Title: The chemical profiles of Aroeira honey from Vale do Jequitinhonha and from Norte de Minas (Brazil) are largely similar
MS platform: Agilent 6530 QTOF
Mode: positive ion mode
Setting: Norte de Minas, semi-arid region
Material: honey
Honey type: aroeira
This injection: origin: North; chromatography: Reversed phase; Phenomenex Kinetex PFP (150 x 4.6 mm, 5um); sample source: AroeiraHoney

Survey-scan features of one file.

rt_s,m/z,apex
597,153.054,1.6e3
597,297.241,1.5e3
597,141.957,1.5e3
597,465.194,1.1e3
597,233.135,1.1e3
597,116.069,1.1e3
597,227.125,1.6e3
597,255.111,1.1e3
597,104.107,1.1e3
598,304.175,3.8e3
598,352.209,1.7e3
598,375.116,1.4e3
598,152.981,1.3e3
598,360.105,5.0e3
598,221.118,1.5e3
598,518.164,1.4e3
598,376.163,1.4e3
598,170.119,1.1e3
599,267.111,3.4e3
599,547.199,2.3e3
599,367.072,1.9e3
599,131.067,1.5e3
599,109.064,1.4e3
599,285.114,1.4e3
599,391.157,1.5e3
599,353.302,1.5e3
600,315.134,4.4e3
600,160.074,2.7e3
600,367.132,1.9e3
601,158.096,2.1e3
601,335.104,1.7e3
601,230.078,1.3e3
601,330.133,3.8e3
601,384.156,3.5e3
601,309.123,2.6e3
601,399.155,2.0e3
601,220.132,1.9e3
601,110.070,1.2e3
601,289.083,1.1e3
603,393.108,1.3e3
603,285.126,1.2e3
603,162.111,1.2e3
603,377.170,1.2e3
603,158.153,1.1e3
604,251.090,1.1e3
604,155.031,2.3e3
605,179.069,4.8e3
605,127.038,3.3e3
605,211.092,2.2e3
605,123.115,2.0e3
605,307.050,1.9e3
605,167.069,1.8e3
605,265.021,1.7e3
605,387.158,1.6e3
605,315.153,1.5e3
605,261.126,1.5e3
605,368.132,1.5e3
605,151.074,1.3e3
605,215.079,1.1e3
606,255.109,3.6e3
606,363.197,2.8e3
606,151.109,2.2e3
606,147.044,1.4e3
606,261.060,1.3e3
606,249.113,1.2e3
606,303.143,1.1e3
606,355.172,5.2e3
606,413.069,1.7e3
606,247.027,1.6e3
606,259.151,1.5e3
606,201.123,1.4e3
607,367.128,4.9e3
607,362.196,2.6e3
607,123.097,2.0e3
607,189.044,1.1e3
607,273.093,1.1e3
607,383.097,5.4e3
607,150.090,4.2e3
607,133.062,3.5e3
607,423.086,3.3e3
607,148.073,2.8e3
607,533.220,1.4e3
607,343.133,1.4e3
607,150.125,1.2e3
607,429.029,1.1e3
608,206.080,4.4e3
608,132.043,3.6e3
608,146.059,2.3e3
608,176.070,1.9e3
608,360.164,1.7e3
608,549.215,1.4e3
608,157.076,1.1e3
608,300.122,4.6e3
608,136.074,3.4e3
608,110.974,2.8e3
608,254.116,2.8e3
608,123.079,1.2e3
608,136.111,1.2e3
608,135.079,1.1e3
608,107.048,1.1e3
608,262.111,1.1e3
608,184.075,1.1e3
609,377.080,1.3e3
609,207.096,1.1e3
609,367.076,5.1e3
609,476.306,2.6e3
609,459.279,2.1e3
609,333.184,2.1e3
609,357.152,1.9e3
609,377.179,1.2e3
609,170.993,1.1e3
610,314.127,3.2e3
610,308.111,2.1e3
610,547.197,1.8e3
610,439.183,1.4e3
610,315.139,1.3e3
610,140.984,1.3e3
610,197.069,1.3e3
610,162.090,3.1e3
610,343.137,1.9e3
610,244.939,1.8e3
610,103.053,1.7e3
610,267.115,1.7e3
610,324.109,1.1e3
611,180.100,4.0e3
611,227.109,3.3e3
611,348.106,2.3e3
611,159.009,2.3e3
611,211.083,1.2e3
611,116.930,1.1e3
611,109.064,2.7e3
611,200.106,2.6e3
611,137.060,1.8e3
611,195.055,1.7e3
611,171.091,1.6e3
611,144.079,1.2e3
612,205.016,1.7e3
612,547.200,1.6e3
612,167.062,1.3e3
612,127.072,1.2e3
612,211.027,3.1e3
612,134.058,2.2e3
612,213.070,1.8e3
612,169.074,1.7e3
612,414.163,1.5e3
612,262.106,1.2e3
612,193.016,1.1e3
612,151.109,1.1e3
613,137.057,2.2e3
613,209.153,2.1e3
613,353.152,1.9e3
613,381.143,2.3e3
613,249.144,1.8e3
613,495.242,1.6e3
613,297.242,1.2e3
614,274.107,1.9e3
614,125.094,1.5e3
614,373.146,1.5e3
614,379.101,1.2e3
615,121.049,5.3e3
615,261.124,1.7e3
615,549.212,1.6e3
615,134.892,1.1e3
615,420.154,3.5e3
615,241.097,3.1e3
615,293.126,1.9e3
615,394.166,1.6e3
615,297.094,1.6e3
615,181.083,1.5e3
616,211.086,1.3e3
617,323.139,2.1e3
617,245.076,2.0e3
617,315.153,1.8e3
617,109.067,1.5e3
617,105.031,1.4e3
617,186.146,1.3e3
617,137.962,1.2e3
617,107.083,2.9e3
617,279.157,1.8e3
618,119.084,3.8e3
618,297.097,2.2e3
618,306.110,2.2e3
618,160.073,2.2e3
618,135.115,2.1e3
618,149.053,2.0e3
618,265.022,1.7e3
618,109.064,1.6e3
618,161.059,1.6e3
618,351.136,1.5e3
618,225.108,1.3e3
618,215.124,1.3e3
618,147.080,1.2e3
618,188.069,1.1e3
618,189.126,4.7e3
618,165.125,2.9e3
618,309.100,2.9e3
618,105.068,2.8e3
618,161.130,2.7e3
618,232.133,2.2e3
618,147.114,2.2e3
618,112.954,1.8e3
618,133.098,1.5e3
618,253.098,1.4e3
618,165.088,1.1e3
619,349.099,3.0e3
619,185.110,1.3e3
619,273.183,1.2e3
619,167.104,1.1e3
619,356.175,2.6e3
619,185.106,1.6e3
619,475.206,1.6e3
619,369.147,1.3e3
619,209.110,1.3e3
619,943.994,1.2e3
620,107.072,5.0e3
620,197.068,1.7e3
620,141.956,1.7e3
620,308.108,1.4e3
620,388.129,1.1e3
620,356.109,4.2e3
620,288.121,2.6e3
620,382.148,1.4e3
620,317.149,1.2e3
621,270.111,1.4e3
621,285.125,1.2e3
621,313.172,1.1e3
621,227.105,2.0e3
621,348.123,1.6e3
621,287.107,1.2e3
621,111.088,1.1e3
621,217.105,1.1e3
622,199.062,1.2e3
622,333.150,2.4e3
622,304.187,1.4e3
623,118.917,2.3e3
623,261.122,1.7e3
623,241.101,2.0e3
623,196.092,1.7e3
623,127.037,1.3e3
624,123.097,3.1e3
624,137.094,1.9e3
624,395.158,1.8e3
624,239.084,1.2e3
624,165.125,2.8e3
624,144.078,2.0e3
625,121.099,3.3e3
625,161.129,2.6e3
625,309.095,2.1e3
625,167.107,1.5e3
625,120.079,5.1e3
625,207.097,4.2e3
625,309.100,2.5e3
625,441.295,1.6e3
625,252.153,1.3e3
625,293.128,1.2e3
625,289.124,1.2e3
625,133.096,1.1e3
626,170.995,1.2e3
626,387.159,1.2e3
626,216.977,1.1e3
626,284.221,4.4e3
626,113.961,2.3e3
626,503.306,1.8e3
626,287.110,1.7e3
626,131.082,1.6e3
626,185.069,1.6e3
626,707.226,1.2e3
626,214.043,1.1e3
627,351.168,3.5e3
627,356.173,2.1e3
627,497.189,1.8e3
627,227.119,1.6e3
627,365.104,1.3e3
627,171.113,1.2e3
627,346.158,1.2e3
627,195.031,4.1e3
627,189.125,3.9e3
627,211.002,1.6e3
627,111.079,1.6e3
627,257.135,1.6e3
627,124.989,1.5e3
628,520.332,1.7e3
628,293.096,1.6e3
628,159.081,1.4e3
628,285.124,1.3e3
628,388.128,1.2e3
628,343.172,3.1e3
628,371.154,2.5e3
628,387.138,2.3e3
628,263.125,2.2e3
628,241.942,2.2e3
628,312.162,2.0e3
628,229.014,1.8e3
628,328.140,1.6e3
628,179.059,1.5e3
628,139.073,1.4e3
628,151.072,1.4e3
628,225.145,1.3e3
628,503.203,1.3e3
628,353.109,1.2e3
628,330.129,1.1e3
629,197.069,3.0e3
629,343.170,2.6e3
629,273.103,2.1e3
629,138.089,2.1e3
629,291.111,2.0e3
629,373.148,1.5e3
629,145.097,1.2e3
629,139.005,1.5e3
629,148.074,1.4e3
630,393.107,2.4e3
630,219.060,1.6e3
630,184.087,1.2e3
630,353.152,1.1e3
631,200.059,2.0e3
631,287.108,1.4e3
631,161.056,1.3e3
631,399.139,1.2e3
632,249.144,3.0e3
632,209.151,2.7e3
632,374.196,1.8e3
632,181.050,1.4e3
632,355.128,3.0e3
632,125.094,1.6e3
632,191.138,1.4e3
632,377.213,1.3e3
633,199.062,2.2e3
633,249.109,1.9e3
633,345.156,1.3e3
633,131.085,1.2e3
633,261.125,1.4e3
633,376.128,1.3e3
633,109.068,1.1e3
634,323.139,2.0e3
634,217.104,1.9e3
634,261.121,1.4e3
634,241.141,1.2e3
634,311.103,3.0e3
634,108.078,2.0e3
634,245.078,1.7e3
634,150.124,1.3e3
635,297.238,2.6e3
635,303.176,1.8e3
635,111.042,1.6e3
635,261.042,1.5e3
635,318.158,1.2e3
635,173.077,3.1e3
635,123.096,2.8e3
635,273.182,1.3e3
635,316.158,1.3e3
636,329.169,2.7e3
636,315.153,2.6e3
636,161.059,1.9e3
636,303.143,1.5e3
636,317.111,1.5e3
636,427.147,1.3e3
636,478.203,2.4e3
636,281.092,2.2e3
636,401.156,1.7e3
636,167.033,1.6e3
636,388.133,1.5e3
636,265.026,1.2e3
637,133.097,2.1e3
637,317.117,1.5e3
637,313.170,1.1e3
637,114.090,1.8e3
637,388.126,1.5e3
638,407.053,4.6e3
638,251.122,4.3e3
638,356.101,3.3e3
638,240.990,2.3e3
638,365.117,1.7e3
638,353.300,1.6e3
638,427.111,1.2e3
638,239.119,1.2e3
638,175.003,1.1e3
638,209.007,1.1e3
638,235.042,5.3e3
638,371.079,4.9e3
638,167.066,4.1e3
638,177.018,3.4e3
638,189.047,3.4e3
638,363.121,3.2e3
638,417.084,3.0e3
638,379.104,2.5e3
638,269.070,2.1e3
638,118.911,1.9e3
638,265.019,1.8e3
638,391.078,1.8e3
638,340.161,1.8e3
638,364.128,1.5e3
638,225.013,1.5e3
638,237.038,1.2e3
638,242.987,1.2e3
639,256.965,2.6e3
639,401.106,2.4e3
639,333.154,2.2e3
639,150.089,2.0e3
639,210.122,1.9e3
639,460.276,1.5e3
